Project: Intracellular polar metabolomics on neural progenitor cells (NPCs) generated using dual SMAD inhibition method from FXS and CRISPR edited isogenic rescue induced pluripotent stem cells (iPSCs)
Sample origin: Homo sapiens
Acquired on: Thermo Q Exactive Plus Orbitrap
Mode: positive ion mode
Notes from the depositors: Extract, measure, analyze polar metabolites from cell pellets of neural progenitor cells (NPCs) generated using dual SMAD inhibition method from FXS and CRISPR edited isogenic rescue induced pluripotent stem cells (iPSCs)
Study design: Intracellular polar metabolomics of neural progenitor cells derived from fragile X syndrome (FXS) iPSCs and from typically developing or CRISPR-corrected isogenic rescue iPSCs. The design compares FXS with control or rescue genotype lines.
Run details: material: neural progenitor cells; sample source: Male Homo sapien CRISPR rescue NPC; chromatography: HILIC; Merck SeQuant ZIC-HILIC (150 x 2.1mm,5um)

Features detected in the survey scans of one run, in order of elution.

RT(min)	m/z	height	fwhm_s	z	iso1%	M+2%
10.81	105.066	3.7e4	14	-	-	-
10.83	249.071	2.7e5	13	-	-	-
10.83	156.042	2.1e5	114	-	-	-
10.83	263.087	7.4e4	14	-	-	-
10.85	296.045	4.9e4	16	-	-	-
10.85	207.112	4.0e4	19	-	-	-
10.85	83.086	3.9e4	32	-	-	-
10.88	245.076	5.5e4	10	-	-	-
10.88	117.066	4.0e4	13	-	-	-
10.88	271.053	4.0e4	7	-	-	-
10.88	230.102	3.9e4	27	-	-	-
10.88	279.101	3.4e4	10	-	-	-
10.88	88.040	3.2e4	10	-	-	-
10.88	122.077	3.0e4	9	-	-	-
10.90	97.029	5.8e4	32	-	-	-
10.90	163.144	3.3e4	36	-	-	-
10.90	149.082	3.2e4	12	-	-	-
10.93	278.909	6.4e4	84	-	-	-
10.93	134.071	3.2e4	19	-	-	-
10.95	547.971	4.9e4	17	-	-	-
10.95	506.944	4.3e4	17	-	-	-
10.97	484.975	3.5e5	19	-	-	-
10.97	502.002	1.3e5	20	-	-	-
10.97	185.165	5.5e4	200	-	-	-
10.97	358.233	5.3e4	45	-	-	-
10.97	206.067	4.0e4	14	-	-	-
10.97	168.138	3.9e4	19	-	-	-
11.00	164.128	1.6e5	27	-	-	-
11.00	180.044	4.3e4	27	-	-	-
11.00	168.102	4.1e4	32	-	-	-
11.00	232.082	3.7e4	9	-	-	-
11.00	195.088	3.4e4	26	-	-	-
11.02	127.087	4.2e5	9	-	-	-
11.02	250.093	2.1e5	87	-	-	-
11.02	191.081	1.2e5	74	-	-	-
11.02	91.054	9.2e4	16	-	-	-
11.02	208.108	5.7e4	92	-	-	-
11.02	120.081	4.8e4	84	-	-	-
11.02	277.061	4.8e4	14	-	-	-
11.02	156.149	4.6e4	114	-	-	-
11.02	215.157	3.8e4	10	-	-	-
11.02	174.149	2.7e4	13	-	-	-
11.05	137.071	1.5e5	12	-	-	-
11.05	177.121	5.0e4	29	-	-	-
11.05	223.107	4.4e4	9	-	-	-
11.05	196.097	3.8e4	17	-	-	-
11.05	237.123	2.6e4	10	-	-	-
11.07	429.278	5.0e4	29	-	-	-
11.07	357.933	4.1e4	38	-	-	-
11.07	150.027	3.2e4	17	-	-	-
11.09	383.217	4.9e4	262	-	-	-
11.09	300.983	4.3e4	102	-	-	-
11.09	253.147	3.4e4	20	-	-	-
11.09	154.050	3.2e4	16	-	-	-
11.09	267.173	3.0e4	10	-	-	-
11.12	122.060	5.3e4	39	-	-	-
11.12	240.142	3.9e4	16	-	-	-
11.12	206.129	3.6e4	9	-	-	-
11.12	225.123	3.3e4	33	-	-	-
11.12	108.081	3.2e4	14	-	-	-
11.14	127.087	3.9e5	7	-	-	-
11.14	606.084	5.3e4	7	-	-	-
11.14	101.116	4.0e4	17	-	-	-
11.14	313.933	3.7e4	33	-	-	-
11.14	147.055	3.7e4	23	-	-	-
11.14	192.098	3.0e4	7	-	-	-
11.17	444.031	6.0e4	9	-	-	-
11.17	177.095	4.8e4	36	-	-	-
11.17	100.051	4.7e4	55	-	-	-
11.17	118.099	4.3e4	10	-	-	-
11.17	87.044	4.2e4	62	-	-	-
11.17	234.185	3.9e4	45	-	-	-
11.17	209.128	3.3e4	13	-	-	-
11.17	150.055	3.3e4	10	-	-	-
11.17	221.186	3.3e4	9	-	-	-
11.19	156.102	5.8e4	96	-	-	-
11.19	166.064	3.9e4	40	-	-	-
11.21	163.123	3.5e4	14	-	-	-
11.21	123.078	3.0e4	9	-	-	-
11.24	127.087	3.8e5	6	-	-	-
11.24	279.101	3.9e4	10	-	-	-
11.24	123.059	3.3e4	12	-	-	-
11.24	167.093	3.2e4	9	-	-	-
11.26	221.092	3.2e4	16	-	-	-
11.29	189.160	4.1e5	17	1	12	-
11.29	204.179	4.8e4	90	-	-	-
11.29	280.186	4.2e4	12	-	-	-
11.29	296.045	4.1e4	23	-	-	-
11.29	110.073	4.0e4	23	-	-	-
11.29	205.097	3.8e4	26	-	-	-
11.31	133.101	4.2e4	66	-	-	-
11.31	201.160	3.2e4	10	-	-	-
11.31	147.055	3.0e4	7	-	-	-
11.33	306.093	4.1e5	12	1	9	-
11.33	351.150	1.2e5	12	-	-	-
11.33	483.991	1.1e5	20	-	-	-
11.33	263.087	1.0e5	12	-	-	-
11.33	328.074	5.8e4	9	-	-	-
11.33	212.105	5.7e4	12	-	-	-
11.33	338.876	4.6e4	46	-	-	-
